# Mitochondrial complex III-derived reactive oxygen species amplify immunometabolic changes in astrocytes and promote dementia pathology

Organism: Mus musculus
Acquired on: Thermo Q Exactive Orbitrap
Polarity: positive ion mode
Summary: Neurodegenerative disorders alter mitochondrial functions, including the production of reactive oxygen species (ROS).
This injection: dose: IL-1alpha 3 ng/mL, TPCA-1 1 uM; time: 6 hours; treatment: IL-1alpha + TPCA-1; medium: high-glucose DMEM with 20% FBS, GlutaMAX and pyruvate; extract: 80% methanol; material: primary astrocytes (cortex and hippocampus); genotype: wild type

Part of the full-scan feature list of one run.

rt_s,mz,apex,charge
454,182.032,5.1e4,-
454,313.000,4.2e4,-
454,288.030,3.9e4,-
454,205.085,3.7e4,-
454,125.107,3.5e4,-
455,90.091,3.1e5,-
455,328.138,2.2e5,-
455,349.124,6.9e4,-
455,245.160,6.2e4,-
455,350.018,5.5e4,-
455,206.087,3.8e4,-
455,269.010,3.6e4,-
456,170.117,1.6e5,-
456,391.072,7.7e4,1
456,311.020,7.4e4,-
456,184.056,3.9e4,-
456,207.103,3.6e4,-
456,127.058,3.1e4,-
458,309.069,2.0e5,1
458,205.105,4.9e4,-
458,294.085,3.7e4,-
458,207.124,3.1e4,-
459,194.084,1.1e5,-
459,350.120,6.4e4,-
459,453.137,3.5e4,-
460,328.114,2.7e5,1
460,249.061,2.3e5,1
460,350.095,1.2e5,1
460,132.081,9.1e4,-
460,165.043,7.6e4,-
460,206.094,6.8e4,-
460,451.080,4.3e4,-
461,146.060,3.2e5,1
461,112.050,1.8e5,-
461,118.065,1.4e5,-
461,436.138,9.1e4,1
461,170.060,8.4e4,-
461,182.077,6.4e4,-
461,491.177,4.5e4,-
461,580.206,4.3e4,-
461,243.053,3.2e4,-
461,474.094,3.1e4,-
463,244.092,3.0e5,1
463,398.099,2.1e5,1
463,376.117,2.0e5,1
463,144.081,1.9e5,-
463,266.074,1.7e5,-
463,159.091,1.6e5,-
463,244.079,9.1e4,-
463,151.055,8.5e4,-
463,213.054,4.3e4,-
463,206.067,4.2e4,-
463,480.102,4.0e4,-
463,497.077,3.5e4,-
463,143.072,3.4e4,-
464,273.075,2.8e5,1
464,151.058,2.2e5,-
464,343.060,2.1e5,1
464,194.022,1.8e5,-
464,302.145,1.0e5,-
464,254.080,1.0e5,-
464,470.129,1.0e5,-
464,525.168,9.4e4,1
464,256.028,8.8e4,-
464,130.065,6.2e4,-
464,270.148,5.4e4,-
464,191.085,4.8e4,-
464,312.071,4.6e4,-
464,224.112,4.6e4,-
464,381.099,4.2e4,-
464,134.031,3.5e4,-
464,492.111,3.4e4,-
464,247.054,3.3e4,-
464,478.045,3.3e4,-
464,174.112,3.1e4,-
465,321.078,2.7e5,1
465,194.117,2.6e5,-
465,294.154,2.1e5,1
465,396.042,9.3e4,1
465,425.063,5.5e4,-
465,547.150,4.3e4,-
465,354.031,3.9e4,-
465,282.048,3.6e4,-
465,552.118,3.4e4,-
467,150.063,1.9e5,-
467,295.056,1.7e5,1
467,150.050,9.2e4,-
467,316.136,5.8e4,-
467,150.068,5.4e4,-
467,357.044,5.1e4,-
467,221.092,4.8e4,-
467,400.095,3.7e4,-
467,96.064,3.2e4,-
467,485.071,3.1e4,-
468,336.033,1.7e5,1
468,270.004,9.3e4,-
468,255.031,8.6e4,-
468,313.055,6.6e4,-
468,355.065,4.8e4,-
468,359.024,3.7e4,-
468,333.012,3.4e4,-
469,206.067,4.4e4,-
469,418.036,3.2e4,-
470,222.055,9.8e4,-
473,372.186,6.9e4,-
473,327.067,4.5e4,-
474,114.055,1.4e5,-
474,185.059,1.4e5,-
475,118.082,4.8e4,-
475,244.033,3.1e4,-
477,297.041,6.1e4,-
477,222.000,3.3e4,-
477,282.119,3.2e4,-
478,366.049,8.9e4,-
478,378.049,6.9e4,-
478,304.166,4.9e4,-
478,468.068,4.7e4,-
478,166.072,4.5e4,-
478,129.102,4.1e4,-
479,305.162,1.8e5,1
479,389.015,4.1e4,-
480,195.011,1.7e5,1
480,135.003,1.3e5,-
480,263.027,1.2e5,1
480,307.024,1.2e5,1
480,165.045,1.1e5,-
480,341.031,8.5e4,-
480,367.033,7.2e4,-
480,203.006,6.9e4,-
480,243.983,6.8e4,-
480,449.036,6.2e4,1
480,337.072,6.1e4,-
480,158.117,5.8e4,-
480,324.038,5.2e4,-
480,206.069,4.1e4,-
480,339.132,4.0e4,-
480,410.039,3.8e4,-
480,412.018,3.4e4,-
482,277.014,2.8e5,1
482,339.052,1.1e5,1
482,166.107,8.0e4,-
482,369.012,4.8e4,-
482,419.025,4.8e4,1
482,314.056,4.5e4,-
482,262.977,4.2e4,-
482,359.016,4.2e4,-
482,235.004,3.9e4,-
482,314.970,3.7e4,-
482,273.993,3.2e4,-
483,295.062,1.7e5,1
483,253.051,1.4e5,1
483,184.062,9.5e4,-
483,316.036,6.2e4,-
483,214.056,4.0e4,-
483,439.059,3.5e4,-
483,236.088,3.3e4,-
483,252.011,3.2e4,-
484,155.081,5.9e4,-
484,230.087,4.5e4,-
484,227.087,4.3e4,-
484,336.039,3.9e4,-
484,131.089,3.1e4,-
485,438.057,6.3e4,-
485,337.022,6.0e4,-
485,157.061,5.2e4,-
485,164.037,4.9e4,-
485,146.027,3.1e4,-
487,118.080,8.7e4,-
487,162.112,3.2e4,-
488,334.072,4.5e4,-
488,394.080,4.2e4,-
489,118.081,1.7e5,-
489,244.129,3.1e4,-
490,74.096,2.8e5,-
490,304.061,1.9e5,1
490,158.081,8.3e4,-
490,386.064,3.2e4,-
491,301.040,5.7e4,-
491,228.097,3.6e4,-
493,322.109,1.3e5,1
494,222.059,2.8e5,-
494,117.113,1.6e5,1
494,118.078,7.9e4,-
494,280.099,7.3e4,-
494,423.107,6.8e4,-
494,368.078,5.6e4,-
494,479.187,5.4e4,-
494,364.119,5.4e4,-
494,320.035,4.0e4,-
494,223.059,3.8e4,-
494,351.143,3.7e4,-
494,398.161,3.2e4,-
495,320.142,2.8e5,1
495,162.050,2.3e5,-
495,361.119,1.7e5,1
495,119.016,1.1e5,-
495,474.214,8.2e4,1
495,456.203,6.5e4,-
495,396.683,5.8e4,2
495,341.104,5.6e4,-
